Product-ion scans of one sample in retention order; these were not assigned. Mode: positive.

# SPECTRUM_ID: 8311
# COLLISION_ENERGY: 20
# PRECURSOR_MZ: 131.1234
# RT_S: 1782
mass	Relative intensity
73.0683	1.00
86.1001	0.37
//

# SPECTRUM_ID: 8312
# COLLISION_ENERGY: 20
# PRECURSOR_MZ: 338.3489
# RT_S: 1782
mass	Relative intensity
90.0589	1.00
//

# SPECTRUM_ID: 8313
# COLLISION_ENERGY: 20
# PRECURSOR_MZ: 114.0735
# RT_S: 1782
mass	Relative intensity
114.0705	1.00
//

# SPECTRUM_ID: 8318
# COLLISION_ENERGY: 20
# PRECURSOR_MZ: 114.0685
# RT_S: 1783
mass	Relative intensity
114.0721	1.00
//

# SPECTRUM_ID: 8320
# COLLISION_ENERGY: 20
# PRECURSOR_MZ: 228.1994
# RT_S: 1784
mass	Relative intensity
95.0896	1.00
67.0580	0.68
109.1067	0.48
81.0725	0.45
//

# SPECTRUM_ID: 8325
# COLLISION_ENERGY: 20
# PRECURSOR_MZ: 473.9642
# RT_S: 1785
mass	Relative intensity
473.9657	1.00
464.9667	0.90
//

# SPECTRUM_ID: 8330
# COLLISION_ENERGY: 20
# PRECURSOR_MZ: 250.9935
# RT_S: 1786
mass	Relative intensity
223.9837	1.00
241.9932	0.89
250.9962	0.85
196.9726	0.59
//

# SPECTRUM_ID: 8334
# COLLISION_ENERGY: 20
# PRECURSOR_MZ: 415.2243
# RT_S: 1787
mass	Relative intensity
119.0902	1.00
//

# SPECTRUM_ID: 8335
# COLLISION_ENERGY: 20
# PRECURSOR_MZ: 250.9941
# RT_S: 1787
mass	Relative intensity
241.9935	1.00
223.9829	0.80
196.9728	0.64
250.9928	0.57
//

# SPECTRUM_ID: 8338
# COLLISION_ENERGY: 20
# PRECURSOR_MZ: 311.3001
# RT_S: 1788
mass	Relative intensity
91.0582	1.00
//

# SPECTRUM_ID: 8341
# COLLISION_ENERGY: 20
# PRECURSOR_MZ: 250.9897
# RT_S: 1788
mass	Relative intensity
223.9830	1.00
241.9929	0.77
196.9720	0.47
//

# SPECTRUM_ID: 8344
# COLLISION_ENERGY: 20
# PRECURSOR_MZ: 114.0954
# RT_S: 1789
mass	Relative intensity
70.0686	1.00
//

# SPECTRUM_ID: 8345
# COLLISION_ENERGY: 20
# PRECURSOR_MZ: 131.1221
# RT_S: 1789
mass	Relative intensity
73.0683	1.00
86.1003	0.39
//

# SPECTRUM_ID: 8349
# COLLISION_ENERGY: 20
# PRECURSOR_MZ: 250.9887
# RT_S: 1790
mass	Relative intensity
223.9826	1.00
241.9931	0.98
196.9713	0.36
//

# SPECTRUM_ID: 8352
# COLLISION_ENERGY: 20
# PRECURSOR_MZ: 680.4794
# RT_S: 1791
mass	Relative intensity
663.4639	1.00
664.4688	0.49
607.4020	0.30
665.4720	0.20
//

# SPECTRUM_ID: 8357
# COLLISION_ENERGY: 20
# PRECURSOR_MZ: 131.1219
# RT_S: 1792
mass	Relative intensity
73.0686	1.00
//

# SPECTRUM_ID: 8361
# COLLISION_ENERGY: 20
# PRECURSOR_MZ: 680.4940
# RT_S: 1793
mass	Relative intensity
663.4620	1.00
664.4665	0.51
//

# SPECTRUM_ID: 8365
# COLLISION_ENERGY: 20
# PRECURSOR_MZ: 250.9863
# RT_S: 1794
mass	Relative intensity
241.9946	1.00
223.9830	0.87
196.9727	0.60
//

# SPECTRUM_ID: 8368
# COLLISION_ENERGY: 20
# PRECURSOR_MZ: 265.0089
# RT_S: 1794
mass	Relative intensity
250.9939	1.00
241.9938	0.81
223.9821	0.49
251.9892	0.36
//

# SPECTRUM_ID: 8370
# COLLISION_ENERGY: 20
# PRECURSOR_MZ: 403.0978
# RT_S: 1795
mass	Relative intensity
403.1019	1.00
//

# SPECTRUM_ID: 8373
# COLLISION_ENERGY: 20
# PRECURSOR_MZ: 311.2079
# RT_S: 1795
mass	Relative intensity
91.0580	1.00
//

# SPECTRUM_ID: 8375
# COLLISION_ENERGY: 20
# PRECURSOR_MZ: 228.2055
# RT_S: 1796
mass	Relative intensity
95.0889	1.00
67.0573	0.50
81.0733	0.43
83.0885	0.38
109.1046	0.35
//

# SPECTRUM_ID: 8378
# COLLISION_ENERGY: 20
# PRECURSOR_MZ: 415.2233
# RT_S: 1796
mass	Relative intensity
119.0901	1.00
//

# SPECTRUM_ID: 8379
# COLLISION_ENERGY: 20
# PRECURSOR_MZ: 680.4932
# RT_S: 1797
mass	Relative intensity
663.4650	1.00
664.4673	0.49
607.4006	0.29
665.4724	0.14
//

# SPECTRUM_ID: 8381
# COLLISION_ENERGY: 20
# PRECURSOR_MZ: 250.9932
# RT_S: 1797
mass	Relative intensity
241.9942	1.00
223.9834	0.97
196.9707	0.62
250.9928	0.51
//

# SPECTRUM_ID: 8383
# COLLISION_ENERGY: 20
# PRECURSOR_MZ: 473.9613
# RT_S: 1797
mass	Relative intensity
473.9673	1.00
464.9651	0.75
//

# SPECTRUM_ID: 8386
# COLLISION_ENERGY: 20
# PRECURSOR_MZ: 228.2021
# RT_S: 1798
mass	Relative intensity
109.1058	1.00
95.0895	0.97
//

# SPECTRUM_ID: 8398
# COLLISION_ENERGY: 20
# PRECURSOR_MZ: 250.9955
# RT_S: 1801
mass	Relative intensity
223.9822	1.00
241.9932	0.80
250.9938	0.67
196.9706	0.51
//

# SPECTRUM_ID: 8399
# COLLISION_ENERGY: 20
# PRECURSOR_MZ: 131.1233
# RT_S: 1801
mass	Relative intensity
73.0683	1.00
89.0750	0.52
//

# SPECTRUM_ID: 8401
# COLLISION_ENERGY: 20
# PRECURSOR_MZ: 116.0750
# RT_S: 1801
mass	Relative intensity
72.0842	1.00
//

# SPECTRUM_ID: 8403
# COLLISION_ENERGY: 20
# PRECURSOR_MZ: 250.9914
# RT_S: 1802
mass	Relative intensity
241.9940	1.00
223.9818	1.00
196.9718	0.62
//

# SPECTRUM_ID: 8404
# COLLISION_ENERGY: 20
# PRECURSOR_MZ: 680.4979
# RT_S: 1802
mass	Relative intensity
663.4655	1.00
664.4641	0.65
607.4022	0.20
665.4816	0.14
//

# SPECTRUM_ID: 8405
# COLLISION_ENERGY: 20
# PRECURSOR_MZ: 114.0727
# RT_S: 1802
mass	Relative intensity
114.0699	1.00
//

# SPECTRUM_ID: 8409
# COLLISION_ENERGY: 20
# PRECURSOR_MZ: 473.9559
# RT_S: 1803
mass	Relative intensity
473.9683	1.00
//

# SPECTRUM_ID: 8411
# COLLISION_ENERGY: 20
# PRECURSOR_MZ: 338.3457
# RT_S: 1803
mass	Relative intensity
338.3477	1.00
//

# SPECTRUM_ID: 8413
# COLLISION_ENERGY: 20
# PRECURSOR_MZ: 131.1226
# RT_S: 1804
mass	Relative intensity
73.0685	1.00
//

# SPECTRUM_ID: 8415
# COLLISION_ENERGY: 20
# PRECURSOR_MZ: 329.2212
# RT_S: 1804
mass	Relative intensity
91.0585	1.00
//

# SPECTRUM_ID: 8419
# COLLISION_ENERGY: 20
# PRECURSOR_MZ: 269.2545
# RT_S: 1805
mass	Relative intensity
250.9943	1.00
223.9822	0.62
241.9934	0.53
251.9899	0.28
196.9708	0.19
//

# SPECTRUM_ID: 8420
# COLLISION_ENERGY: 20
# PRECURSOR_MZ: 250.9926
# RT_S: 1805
mass	Relative intensity
223.9836	1.00
241.9925	0.92
196.9710	0.78
250.9950	0.54
//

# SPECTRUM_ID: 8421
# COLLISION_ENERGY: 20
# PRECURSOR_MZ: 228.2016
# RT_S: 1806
mass	Relative intensity
95.0894	1.00
67.0576	0.46
//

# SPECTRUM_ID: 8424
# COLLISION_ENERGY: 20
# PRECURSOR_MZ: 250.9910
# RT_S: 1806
mass	Relative intensity
241.9930	1.00
223.9836	0.96
196.9728	0.74
//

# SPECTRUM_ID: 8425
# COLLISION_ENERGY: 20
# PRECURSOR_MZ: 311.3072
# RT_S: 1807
mass	Relative intensity
91.0578	1.00
149.0271	0.44
//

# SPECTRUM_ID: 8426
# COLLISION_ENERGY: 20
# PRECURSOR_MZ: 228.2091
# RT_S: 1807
mass	Relative intensity
95.0901	1.00
67.0576	0.63
109.1051	0.61
81.0741	0.45
//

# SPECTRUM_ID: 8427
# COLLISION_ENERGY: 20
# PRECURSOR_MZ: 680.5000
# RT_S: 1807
mass	Relative intensity
663.4638	1.00
664.4675	0.43
607.3986	0.27
665.4693	0.16
//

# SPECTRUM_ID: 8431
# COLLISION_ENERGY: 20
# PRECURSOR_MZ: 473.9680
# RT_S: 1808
mass	Relative intensity
473.9675	1.00
//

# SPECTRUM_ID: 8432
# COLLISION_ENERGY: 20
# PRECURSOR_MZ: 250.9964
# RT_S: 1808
mass	Relative intensity
241.9939	1.00
223.9821	0.89
250.9935	0.64
196.9716	0.62
//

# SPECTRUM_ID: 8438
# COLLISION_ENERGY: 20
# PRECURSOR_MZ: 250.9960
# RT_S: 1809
mass	Relative intensity
223.9827	1.00
241.9939	0.96
196.9711	0.54
250.9941	0.44
//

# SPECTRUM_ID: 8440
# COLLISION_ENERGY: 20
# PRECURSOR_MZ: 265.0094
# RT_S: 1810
mass	Relative intensity
250.9941	1.00
223.9826	0.93
241.9949	0.64
251.9892	0.43
196.9692	0.24
//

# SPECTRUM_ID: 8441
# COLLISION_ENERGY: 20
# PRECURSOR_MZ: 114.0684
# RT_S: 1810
mass	Relative intensity
114.0709	1.00
//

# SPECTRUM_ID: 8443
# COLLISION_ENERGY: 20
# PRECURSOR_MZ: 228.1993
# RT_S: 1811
mass	Relative intensity
95.0897	1.00
109.1052	0.64
67.0565	0.45
//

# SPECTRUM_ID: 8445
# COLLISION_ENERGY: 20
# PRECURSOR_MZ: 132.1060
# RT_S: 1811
mass	Relative intensity
86.0996	1.00
73.0685	0.85
//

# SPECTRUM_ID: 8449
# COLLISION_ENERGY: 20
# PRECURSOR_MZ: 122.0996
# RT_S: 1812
mass	Relative intensity
122.1013	1.00
//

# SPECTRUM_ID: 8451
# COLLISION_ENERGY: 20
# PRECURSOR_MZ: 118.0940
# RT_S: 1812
mass	Relative intensity
72.0843	1.00
//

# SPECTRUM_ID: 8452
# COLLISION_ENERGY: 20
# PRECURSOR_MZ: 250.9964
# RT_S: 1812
mass	Relative intensity
223.9822	1.00
241.9937	0.90
196.9713	0.55
250.9935	0.43
//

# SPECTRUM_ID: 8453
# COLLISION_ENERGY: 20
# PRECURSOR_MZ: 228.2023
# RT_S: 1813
mass	Relative intensity
95.0893	1.00
109.1054	0.40
83.0886	0.38
//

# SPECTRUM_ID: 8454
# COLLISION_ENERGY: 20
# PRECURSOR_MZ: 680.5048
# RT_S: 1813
mass	Relative intensity
663.4642	1.00
664.4659	0.49
607.3992	0.23
665.4719	0.13
//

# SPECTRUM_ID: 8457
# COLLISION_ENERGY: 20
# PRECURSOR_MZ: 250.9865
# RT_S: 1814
mass	Relative intensity
241.9938	1.00
223.9826	0.99
196.9718	0.63
//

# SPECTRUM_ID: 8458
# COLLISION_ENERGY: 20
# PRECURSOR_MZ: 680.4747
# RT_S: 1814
mass	Relative intensity
663.4625	1.00
664.4680	0.50
607.4014	0.15
665.4680	0.13
//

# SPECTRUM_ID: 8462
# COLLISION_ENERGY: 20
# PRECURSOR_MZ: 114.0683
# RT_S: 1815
mass	Relative intensity
114.0706	1.00
//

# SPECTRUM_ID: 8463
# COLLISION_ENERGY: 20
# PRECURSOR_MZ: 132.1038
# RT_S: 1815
mass	Relative intensity
86.1000	1.00
73.0679	0.84
//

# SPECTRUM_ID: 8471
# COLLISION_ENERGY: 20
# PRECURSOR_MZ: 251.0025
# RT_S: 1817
mass	Relative intensity
223.9816	1.00
196.9716	0.81
241.9940	0.77
//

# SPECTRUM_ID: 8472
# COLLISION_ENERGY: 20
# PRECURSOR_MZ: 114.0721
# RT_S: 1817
mass	Relative intensity
114.0700	1.00
70.0677	0.86
//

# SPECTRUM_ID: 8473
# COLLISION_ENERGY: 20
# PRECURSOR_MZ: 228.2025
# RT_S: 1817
mass	Relative intensity
95.0899	1.00
109.1059	0.59
67.0575	0.54
//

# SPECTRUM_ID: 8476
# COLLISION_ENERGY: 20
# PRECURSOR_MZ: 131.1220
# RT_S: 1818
mass	Relative intensity
86.1001	1.00
73.0684	0.67
131.1213	0.61
//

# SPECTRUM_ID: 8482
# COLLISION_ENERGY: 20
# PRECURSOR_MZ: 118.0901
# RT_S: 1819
mass	Relative intensity
72.0841	1.00
//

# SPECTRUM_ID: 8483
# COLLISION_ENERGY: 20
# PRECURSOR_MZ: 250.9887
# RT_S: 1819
mass	Relative intensity
223.9822	1.00
241.9947	0.78
196.9716	0.48
//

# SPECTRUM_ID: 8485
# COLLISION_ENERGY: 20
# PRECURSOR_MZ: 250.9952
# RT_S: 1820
mass	Relative intensity
223.9820	1.00
241.9942	0.80
250.9936	0.52
196.9707	0.48
//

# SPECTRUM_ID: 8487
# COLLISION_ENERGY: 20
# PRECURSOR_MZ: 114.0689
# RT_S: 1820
mass	Relative intensity
70.0685	1.00
//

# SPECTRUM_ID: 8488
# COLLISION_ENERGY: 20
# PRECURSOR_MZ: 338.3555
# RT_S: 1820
mass	Relative intensity
338.3509	1.00
//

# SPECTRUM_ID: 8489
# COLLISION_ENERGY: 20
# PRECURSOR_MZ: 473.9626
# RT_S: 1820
mass	Relative intensity
473.9642	1.00
//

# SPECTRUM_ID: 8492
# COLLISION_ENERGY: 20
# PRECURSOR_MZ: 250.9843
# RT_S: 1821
mass	Relative intensity
241.9934	1.00
223.9828	0.90
196.9727	0.45
//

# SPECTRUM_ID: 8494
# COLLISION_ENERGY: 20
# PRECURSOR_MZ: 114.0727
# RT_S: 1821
mass	Relative intensity
114.0721	1.00
//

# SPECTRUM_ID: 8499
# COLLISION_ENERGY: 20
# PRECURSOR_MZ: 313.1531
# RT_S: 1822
mass	Relative intensity
91.0581	1.00
149.0291	0.44
//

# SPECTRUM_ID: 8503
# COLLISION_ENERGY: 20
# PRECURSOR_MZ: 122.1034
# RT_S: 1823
mass	Relative intensity
122.1012	1.00
//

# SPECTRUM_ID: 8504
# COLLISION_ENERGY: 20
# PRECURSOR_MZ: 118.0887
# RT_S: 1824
mass	Relative intensity
72.0845	1.00
//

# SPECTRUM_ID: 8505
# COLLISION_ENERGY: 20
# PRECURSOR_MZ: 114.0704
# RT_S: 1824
mass	Relative intensity
70.0678	1.00
114.0703	1.00
//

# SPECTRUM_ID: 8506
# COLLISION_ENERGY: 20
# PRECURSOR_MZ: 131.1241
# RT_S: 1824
mass	Relative intensity
86.0987	1.00
//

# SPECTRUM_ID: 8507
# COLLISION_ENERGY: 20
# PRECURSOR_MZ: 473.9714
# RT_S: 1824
mass	Relative intensity
473.9698	1.00
464.9644	0.80
//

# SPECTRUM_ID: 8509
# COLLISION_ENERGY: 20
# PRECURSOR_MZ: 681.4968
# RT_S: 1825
mass	Relative intensity
663.4610	1.00
664.4696	0.41
607.4088	0.16
665.4727	0.13
//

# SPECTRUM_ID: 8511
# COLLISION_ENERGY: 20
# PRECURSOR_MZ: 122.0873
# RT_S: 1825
mass	Relative intensity
122.1001	1.00
//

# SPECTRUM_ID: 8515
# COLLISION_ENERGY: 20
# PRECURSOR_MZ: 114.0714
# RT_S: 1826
mass	Relative intensity
70.0682	1.00
//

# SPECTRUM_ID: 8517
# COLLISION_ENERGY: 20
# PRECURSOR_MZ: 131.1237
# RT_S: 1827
mass	Relative intensity
86.1003	1.00
//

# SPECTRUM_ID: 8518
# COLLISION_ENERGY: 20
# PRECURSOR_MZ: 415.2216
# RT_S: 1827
mass	Relative intensity
119.0900	1.00
//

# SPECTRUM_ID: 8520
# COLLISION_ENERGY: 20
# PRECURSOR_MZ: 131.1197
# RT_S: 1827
mass	Relative intensity
86.1009	1.00
89.0730	0.45
//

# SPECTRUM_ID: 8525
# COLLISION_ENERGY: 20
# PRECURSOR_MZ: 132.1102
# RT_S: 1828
mass	Relative intensity
86.1006	1.00
89.0746	0.66
//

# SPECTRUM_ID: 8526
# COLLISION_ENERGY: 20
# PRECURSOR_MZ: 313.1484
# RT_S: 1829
mass	Relative intensity
91.0577	1.00
149.0276	0.33
297.2875	0.32
//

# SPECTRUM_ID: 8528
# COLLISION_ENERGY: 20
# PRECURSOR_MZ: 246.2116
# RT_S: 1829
mass	Relative intensity
246.2133	1.00
//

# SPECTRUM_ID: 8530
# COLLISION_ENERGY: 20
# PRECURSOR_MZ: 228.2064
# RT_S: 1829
mass	Relative intensity
95.0892	1.00
81.0741	0.38
109.1057	0.38
67.0566	0.32
//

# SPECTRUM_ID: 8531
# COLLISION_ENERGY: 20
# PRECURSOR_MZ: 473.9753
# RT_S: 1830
mass	Relative intensity
464.9644	1.00
//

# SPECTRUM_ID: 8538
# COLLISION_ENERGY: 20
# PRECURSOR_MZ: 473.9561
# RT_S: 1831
mass	Relative intensity
464.9704	1.00
//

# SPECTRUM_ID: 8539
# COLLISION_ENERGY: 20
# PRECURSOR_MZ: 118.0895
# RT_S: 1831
mass	Relative intensity
72.0843	1.00
//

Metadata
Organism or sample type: Homo sapiens
Mass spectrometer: Bruker Impact II QqTOF
Material: serum
Clinical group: decompensated NAFLD-related cirrhosis
Method: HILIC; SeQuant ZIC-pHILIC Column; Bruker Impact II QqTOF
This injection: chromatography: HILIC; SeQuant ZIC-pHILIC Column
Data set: Cirrhosis-related metabolomics study
